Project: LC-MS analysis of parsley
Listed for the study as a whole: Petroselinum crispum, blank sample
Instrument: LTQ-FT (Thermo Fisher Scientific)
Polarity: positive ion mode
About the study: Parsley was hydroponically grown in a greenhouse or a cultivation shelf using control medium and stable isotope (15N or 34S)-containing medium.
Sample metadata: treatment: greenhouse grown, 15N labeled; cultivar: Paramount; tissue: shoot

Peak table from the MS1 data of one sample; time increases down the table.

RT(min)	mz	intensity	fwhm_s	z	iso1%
9.65	581.6236	1.7e5	24	-	-
9.65	526.2324	1.5e5	28	-	-
9.81	265.0155	2.5e5	43	-	-
9.84	650.0573	1.4e5	30	-	-
9.90	280.9930	2.7e5	43	1	14
9.96	213.0181	1.8e5	15	-	-
10.02	581.6146	1.5e5	7	-	-
10.02	526.2243	1.4e5	9	-	-
10.05	257.9771	1.4e5	8	-	-
10.83	542.7313	3.4e5	14	1	6
10.83	458.7698	3.4e5	14	-	-
10.83	374.8084	3.3e5	16	-	-
10.83	626.6926	2.9e5	14	1	19
10.83	710.6539	2.2e5	14	1	32
10.83	794.6154	1.5e5	14	1	27
10.83	878.5771	1.4e5	10	1	34
10.83	460.7680	1.3e5	14	-	-
10.96	548.6879	1.8e5	15	1	19
10.99	464.7264	2.0e5	15	-	-
11.02	380.7650	2.1e5	13	-	-
11.02	296.8036	1.9e5	11	-	-
11.02	554.6442	1.3e5	9	1	12
11.05	632.6495	1.6e5	17	1	15
11.24	206.8857	2.0e5	26	-	-
11.46	542.7314	7.7e5	28	1	5
11.46	710.6541	4.3e5	28	1	24
11.46	794.6158	3.0e5	28	-	-
11.46	796.6139	2.2e5	30	1	12
11.46	878.5774	2.2e5	28	1	33
11.49	290.8471	8.9e5	30	1	3
11.49	374.8084	8.0e5	30	1	3
11.49	458.7698	8.0e5	28	1	5
11.49	626.6928	6.2e5	28	1	18
11.49	206.8859	2.5e5	15	-	-
11.70	381.0792	1.7e5	19	1	13
11.75	335.0893	1.5e5	15	-	-
11.82	297.1333	2.6e6	16	1	9
11.82	149.0700	5.3e5	14	1	7
11.82	593.2593	4.1e5	14	1	12
11.82	296.1364	2.5e5	17	1	12
11.82	592.7607	1.6e5	14	-	-
11.82	593.7609	1.4e5	14	-	-
11.85	581.6442	1.5e5	10	-	-
11.85	526.2523	1.3e5	21	-	-
11.89	581.6330	1.3e5	14	-	-
11.93	491.1861	3.3e5	21	1	20
11.99	149.0703	3.5e5	21	-	-
11.99	149.0706	1.5e5	11	-	-
12.02	653.2382	1.5e5	11	-	-
12.08	491.1729	3.2e5	18	1	20
12.08	259.1069	2.3e5	13	1	10
12.08	653.2253	2.1e5	9	1	24
12.14	149.0570	2.7e5	17	1	7
12.23	331.1362	2.2e5	15	1	11
12.36	365.1648	7.7e5	16	1	12
12.36	183.0855	6.7e5	10	1	8
12.36	221.0420	1.8e5	18	-	-
12.40	493.1886	4.1e5	27	-	-
12.43	183.0862	6.9e5	14	1	7
12.43	383.0946	3.7e5	13	1	12
12.43	362.1653	1.4e5	8	1	15
12.46	183.0858	7.4e5	20	1	7
12.46	345.1387	3.9e5	16	1	11
12.46	653.2255	2.2e5	16	1	22
12.46	689.2697	1.9e5	18	1	24
12.53	525.2020	3.0e5	14	1	20
12.56	325.1126	4.2e5	12	1	12
12.56	685.2386	3.8e5	12	1	27
12.56	687.2541	3.1e5	16	1	27
12.56	543.1315	2.7e5	21	1	22
12.56	667.2285	1.7e5	12	1	24
12.56	522.2024	1.5e5	18	1	21
12.91	505.2019	1.4e5	9	1	17
12.96	257.0915	1.5e5	9	1	8
13.06	287.0889	1.2e6	13	1	11
13.09	343.1233	3.7e5	21	1	12
13.12	325.1125	2.6e6	19	1	10
13.12	459.1836	5.9e5	13	1	17
13.12	649.2182	5.3e5	15	1	26
13.15	381.0790	8.6e5	33	1	11
13.15	487.1656	3.5e5	19	1	19
13.15	667.2291	1.6e5	19	1	24
13.18	360.1497	8.0e5	30	1	12
13.18	491.1735	1.6e5	20	1	17
13.18	505.1762	1.5e5	21	-	-
13.21	685.2392	1.5e5	32	1	32
13.24	522.2027	1.8e5	37	1	22
13.34	723.1948	3.0e5	37	1	25
13.34	702.2658	2.5e5	35	1	22
13.34	593.1919	1.3e5	13	1	22
13.56	385.1336	3.7e5	13	1	14
13.56	193.0706	2.6e5	13	1	8
13.59	193.0699	1.9e5	15	1	10
13.72	275.0786	1.3e5	11	1	10
13.75	263.0161	4.7e5	16	1	8
13.78	242.0869	2.3e5	18	1	8
13.89	257.0784	7.1e5	10	1	10
13.92	522.2025	2.6e5	7	1	22
13.92	249.0371	2.1e5	7	-	-
13.92	228.1077	1.8e5	7	-	-
13.92	543.1316	1.6e5	7	1	21
13.92	385.1337	1.4e5	7	1	18
13.95	316.1599	2.7e5	7	-	-
13.95	337.0892	1.8e5	7	-	-
13.98	597.2595	3.6e5	7	1	27
13.98	607.2075	3.5e5	8	1	32
13.98	299.1335	1.8e5	10	1	10
14.01	417.2093	1.2e6	8	1	14
14.01	329.1570	5.2e5	8	1	11
14.01	333.1307	3.0e5	10	1	14
14.01	725.2832	1.7e5	6	1	34
14.01	671.0948	1.5e5	10	1	24
14.03	311.0818	2.1e6	8	1	11
14.03	387.1987	4.6e5	8	1	12
14.03	609.2080	4.3e5	8	1	22
14.03	355.1726	4.1e5	8	1	19
14.03	385.1468	3.8e5	6	1	14
14.03	415.1936	3.2e5	8	-	-
14.03	457.1678	2.9e5	6	1	18
14.03	310.0849	2.3e5	8	1	11
14.03	649.1659	1.9e5	8	1	24
14.03	265.0814	1.5e5	8	1	12
14.03	441.1730	1.3e5	6	-	-
14.06	327.1413	3.7e5	10	1	5
14.06	607.1924	1.5e5	8	1	20
14.06	357.1882	1.4e5	8	-	-
15.02	381.0789	1.6e5	94	1	13
15.12	360.1496	2.5e5	116	-	-
20.64	609.2079	1.7e5	7	1	20
20.67	311.0817	1.3e6	7	1	9
25.01	421.1829	2.1e5	12	1	19
27.05	543.1117	3.6e5	10	1	18
27.94	300.1650	3.2e5	16	1	12
28.11	462.1632	2.8e5	14	1	12
28.59	382.2069	1.5e5	14	1	16
28.69	330.9983	1.3e5	13	-	-
28.75	402.2329	3.4e5	15	1	14
28.75	374.2017	3.3e5	15	1	15
28.75	395.1311	1.6e5	44	1	14
29.73	463.2299	3.6e5	20	1	21
29.73	529.2404	1.4e5	12	1	26
29.83	483.1986	1.4e5	22	1	24
30.54	382.2067	6.0e5	16	1	14
30.54	729.3530	3.9e5	12	1	32
30.68	344.1912	3.4e5	24	1	12
30.74	418.2278	5.9e5	26	1	15
30.74	439.1572	3.3e5	30	1	16
30.74	446.2592	1.7e5	32	1	21
31.29	494.1863	2.3e5	31	-	-
31.82	430.1914	1.5e5	25	1	16
32.40	462.2536	1.6e6	21	1	15
32.40	483.1834	5.5e5	23	1	18
32.40	490.2855	2.7e5	24	1	19
32.40	445.2278	1.4e5	21	1	18
32.87	409.1468	3.5e5	21	1	13
32.87	416.2487	2.5e5	24	1	18
32.91	388.2171	1.4e6	19	1	12
32.94	364.1962	7.5e5	19	1	13
33.11	378.1392	1.8e5	18	1	15
33.50	442.1914	3.2e5	26	1	16
33.91	506.2799	1.3e6	19	1	18
33.91	527.2097	4.9e5	20	1	21
33.91	534.3117	2.3e5	20	1	24
33.91	489.2541	1.6e5	14	1	18
34.05	450.1965	7.4e5	21	1	18
34.05	325.1854	2.6e5	14	1	13
34.32	448.2205	3.3e5	18	1	16
34.32	207.0912	1.9e5	10	1	10
34.35	469.1498	3.4e5	16	1	15
34.35	637.2781	1.4e5	12	1	26
34.45	657.2641	5.1e5	12	1	30
34.45	207.0912	1.7e5	8	-	-
34.55	451.1809	1.4e5	19	1	19
34.58	468.2072	5.8e5	17	1	17
34.70	613.1760	5.5e5	18	1	24
34.70	453.1731	4.7e5	21	1	17
34.73	460.2752	2.9e5	21	1	18
34.73	595.1660	1.7e5	20	1	30
34.76	432.2432	3.1e6	19	1	14
34.76	415.2174	2.0e5	15	1	16
34.89	625.1764	3.4e5	18	1	28
34.93	893.2922	1.4e5	18	1	35
34.96	464.1756	1.4e6	24	1	16
34.96	910.3193	2.4e5	20	1	40
34.96	339.0922	1.6e5	24	-	-
35.13	366.2119	6.8e5	14	1	14
35.16	386.2020	1.6e5	26	1	15
35.22	550.3064	9.2e5	15	1	21
35.22	571.2363	1.9e5	13	1	22
35.38	314.1807	3.0e5	20	1	11
35.52	506.2806	2.2e5	18	1	21
35.55	318.1182	1.6e5	26	1	16
35.61	513.1762	3.3e5	16	1	17
35.61	457.2098	3.0e5	12	1	16
35.65	492.2463	1.7e6	14	1	14
35.65	520.2783	3.4e5	16	1	16
35.71	342.1757	2.3e5	18	1	13
35.99	611.1603	2.5e5	15	1	26
36.06	597.1812	2.3e5	18	1	27
36.32	504.3016	2.1e5	18	1	22
36.38	476.2692	4.6e6	15	1	15
36.38	497.1991	7.9e5	18	1	18
36.38	398.2018	7.3e5	18	1	14
36.38	459.2436	3.0e5	15	1	16
36.38	778.3707	1.8e5	15	1	38
36.38	297.1908	1.4e5	15	1	13
36.38	238.1346	1.4e5	16	-	-
36.41	238.1361	1.3e5	13	-	-
36.44	594.3333	3.1e5	14	1	23
36.50	463.1236	2.0e5	16	1	20
36.55	344.2275	7.5e5	15	1	12
36.55	327.2013	1.6e5	16	1	14
36.74	611.1598	1.5e6	13	1	28
36.74	478.2283	1.4e5	15	1	22
36.78	641.1713	3.1e5	13	1	28
36.87	536.2728	1.3e6	14	1	17
36.87	557.2027	2.6e5	14	1	19
36.87	564.3048	1.3e5	14	1	22
36.91	817.2191	1.6e5	14	1	39
36.94	344.1335	2.1e6	25	1	11
36.94	670.2342	4.5e5	21	1	29
36.94	550.3072	1.5e5	15	1	26
36.97	485.2229	3.7e5	17	1	19
37.15	358.2069	7.5e5	17	1	11
37.19	641.1699	3.4e6	15	1	28
37.19	489.1864	2.8e5	13	1	21
37.19	379.1365	1.9e5	21	1	17
37.35	346.1860	1.7e5	16	1	16
37.48	787.2081	5.1e5	12	1	36
37.51	595.1645	5.7e6	14	1	23
37.51	638.3595	4.4e5	14	1	24
37.64	450.1971	2.1e5	23	1	21
37.64	462.2910	1.4e5	14	1	20
37.67	641.1714	3.4e5	13	1	27
37.77	520.2955	2.9e6	15	1	19
37.77	541.2255	5.9e5	13	1	20
37.77	480.2440	4.2e5	30	-	-
37.77	548.3279	1.9e5	15	1	22
37.77	503.2701	1.4e5	13	1	22
37.92	601.2294	1.9e5	13	1	19
37.95	580.2993	7.1e5	11	1	19
38.01	538.2858	4.1e5	15	1	24
38.01	409.1835	1.8e5	13	1	18
38.04	388.2538	1.1e6	13	1	15
38.04	371.2276	2.4e5	13	1	14
38.07	420.1859	2.3e6	17	1	15
38.07	822.3384	8.7e5	15	1	34
38.17	759.2665	2.3e5	10	1	31
38.17	594.3338	1.3e5	15	1	32
38.23	831.2341	7.1e5	11	1	35
38.23	357.1133	2.6e5	13	1	15
38.26	697.1598	2.4e6	13	1	28
38.33	482.2598	2.5e5	17	1	22
38.33	521.2021	2.1e5	19	1	29
38.33	727.2084	1.4e5	14	1	34
38.36	519.2434	6.2e5	14	1	22
38.36	387.2012	3.7e5	14	1	17
38.39	458.2596	2.7e5	14	1	18
38.43	441.2330	2.7e5	14	1	22
38.43	682.3858	1.9e5	12	1	29
38.55	344.1339	3.0e5	24	1	15
38.61	330.1943	2.1e5	14	1	12
38.64	402.2331	1.1e6	17	1	14
38.67	771.2133	4.0e5	11	1	38
38.67	423.1628	1.7e5	18	1	18
38.67	385.2069	1.7e5	17	1	19
38.70	727.1697	5.0e6	17	1	29
38.70	363.5849	1.6e5	17	2	22
38.73	506.3175	1.4e5	13	1	20
38.76	521.2019	4.1e5	18	1	26
38.76	452.2129	1.3e5	17	1	26
38.80	556.2392	2.3e5	18	1	25
38.86	441.2331	3.1e5	13	1	20
38.86	697.1618	2.9e5	15	1	32
38.86	406.2436	2.6e5	13	1	16
38.86	458.2598	1.5e5	13	1	21
38.89	624.3258	5.2e5	11	1	22
38.95	564.3220	1.7e6	13	1	20
38.97	585.2522	3.0e5	13	1	21
39.01	801.2215	4.0e6	11	1	36
39.01	400.6108	1.4e5	11	2	30
39.23	333.1906	1.6e5	7	1	15
39.26	771.2125	3.5e5	11	1	38
39.26	350.2173	1.6e5	15	1	15
39.26	346.1495	1.5e5	17	1	16
39.29	432.2799	8.4e5	13	1	16
39.32	388.2540	1.5e5	15	1	16
39.45	697.1599	1.9e6	14	1	30
39.59	387.2008	2.6e6	16	1	15
39.59	773.3960	1.5e5	12	1	44
39.62	400.2177	1.5e5	18	1	15
39.62	414.2334	1.4e5	14	1	22
39.69	480.2441	1.4e5	19	1	23
39.72	668.3523	2.5e5	13	1	30
39.75	727.1711	7.6e5	13	1	29
39.81	402.2517	2.9e5	14	1	16
39.84	374.2200	1.7e6	16	1	11
39.84	395.1498	1.6e5	16	1	18
39.84	321.1728	1.4e5	16	1	15
39.87	339.1833	1.4e5	12	1	19
39.92	467.1889	3.1e5	16	1	19
39.95	446.2591	1.4e6	14	1	15
39.95	429.2330	2.1e5	16	1	19
40.01	608.3482	1.2e6	14	1	24
40.05	524.2339	1.6e5	18	1	23
40.15	727.1713	4.5e5	16	-	-
40.18	389.2169	2.0e5	14	1	18
40.28	482.2594	4.6e5	13	1	19
40.28	453.1885	1.4e5	15	1	24
40.37	497.2359	1.5e5	14	1	20
40.40	476.3059	1.3e6	14	1	17
40.40	459.2799	1.8e5	14	1	19
40.52	388.1996	2.5e5	15	1	14
40.55	712.3782	2.0e5	12	1	27
40.62	432.2802	2.1e5	15	1	18
40.65	556.2389	2.2e5	15	1	24
40.65	522.2183	1.3e5	13	1	20
40.77	443.2448	2.3e6	15	1	22
40.77	482.2596	2.9e5	16	1	20
40.80	783.1611	8.7e5	13	1	33
40.80	389.2168	7.0e5	15	1	16
40.86	328.1965	1.5e5	13	-	-
40.89	363.1648	5.5e5	16	1	14
40.89	380.1915	1.9e5	16	1	17
40.95	652.3747	7.0e5	12	1	24
40.97	813.2085	4.5e5	12	1	37
41.00	418.2461	2.5e6	14	1	14
41.00	365.1989	3.3e5	14	1	16
41.00	439.1760	3.2e5	14	1	13
41.00	446.2780	2.7e5	16	1	17
41.00	432.1865	1.6e5	16	1	20
41.06	511.2152	1.5e5	14	1	18
41.09	490.2856	6.4e5	16	1	18
41.19	813.1719	4.8e5	16	1	33
41.22	458.2595	3.2e5	14	1	17
41.24	441.2296	1.4e5	12	1	23
41.33	413.1078	2.8e5	20	1	17
41.33	430.1343	2.5e5	19	1	17
41.38	443.2447	2.7e6	13	1	21
41.38	520.3325	8.8e5	13	1	22
41.38	442.2486	1.4e5	15	1	26
41.47	517.2282	1.4e5	12	1	26
41.52	358.2432	1.5e6	16	1	13
41.52	434.2019	4.3e5	14	1	18
41.52	341.2169	3.1e5	16	1	15
41.52	379.1729	1.6e5	16	1	16
41.68	480.2436	8.4e5	13	1	17
41.68	432.2257	6.4e5	13	1	13
41.68	453.1553	1.5e5	15	-	-
41.75	476.3064	3.2e5	14	1	18
41.81	696.4013	3.9e5	11	1	28
41.94	681.1665	1.9e5	15	1	33
42.03	462.2721	3.2e6	13	1	15
42.03	483.2023	3.5e5	13	1	13
42.03	409.2252	2.9e5	15	1	16
42.03	490.3043	2.0e5	15	1	21
42.06	611.1607	4.9e5	11	1	27
42.09	534.3121	4.2e5	15	1	21
42.19	482.2595	3.4e5	13	1	21
42.19	441.2298	1.9e5	28	1	23
42.28	564.3587	5.2e5	13	1	21
42.37	372.2225	8.2e5	17	1	13
42.40	478.2284	1.5e5	17	1	19
42.44	599.1966	1.4e6	13	1	24
42.53	436.2178	3.3e5	16	1	18
42.53	502.2861	1.9e5	15	1	21
42.56	344.1336	1.6e6	15	1	11
42.56	670.2347	1.5e5	18	1	36
42.67	476.2515	2.0e6	13	1	13
42.67	497.1817	2.2e5	15	1	17
42.67	441.2152	1.7e5	15	1	18
42.67	504.2839	1.5e5	15	1	23
42.70	609.1453	3.6e5	13	1	23
42.70	473.2019	1.6e5	17	1	29
42.73	441.2299	2.4e5	13	1	28
42.75	520.3331	2.4e5	13	1	24
42.78	385.2432	3.6e5	15	1	17
42.81	402.2693	2.0e6	15	1	13
42.81	423.1993	2.0e5	15	1	20
42.93	506.2984	2.8e6	13	1	16
42.93	453.2516	2.6e5	11	1	19
42.93	527.2287	2.4e5	13	1	20
42.96	430.1343	3.5e5	24	1	18
42.96	578.3386	2.7e5	15	1	25
43.06	691.2364	4.5e5	10	1	32
43.09	608.3854	3.5e5	12	1	25
43.09	484.2754	2.0e5	14	1	22
43.12	549.2537	1.2e6	14	1	22
43.12	727.2084	1.5e5	23	1	36
43.19	480.2441	1.7e5	39	1	25
43.32	691.2364	4.7e5	12	1	32
43.32	611.1610	1.3e5	14	1	28
43.42	503.1906	1.7e6	15	1	23
43.42	608.2187	4.4e5	15	1	25
43.42	538.2284	3.1e5	15	1	28
43.42	522.2913	1.4e5	13	1	26
43.54	541.2080	2.5e5	15	1	19
43.57	520.2779	1.8e6	14	1	15
43.60	485.2415	1.8e5	15	1	20
43.62	564.3592	2.6e5	14	1	25
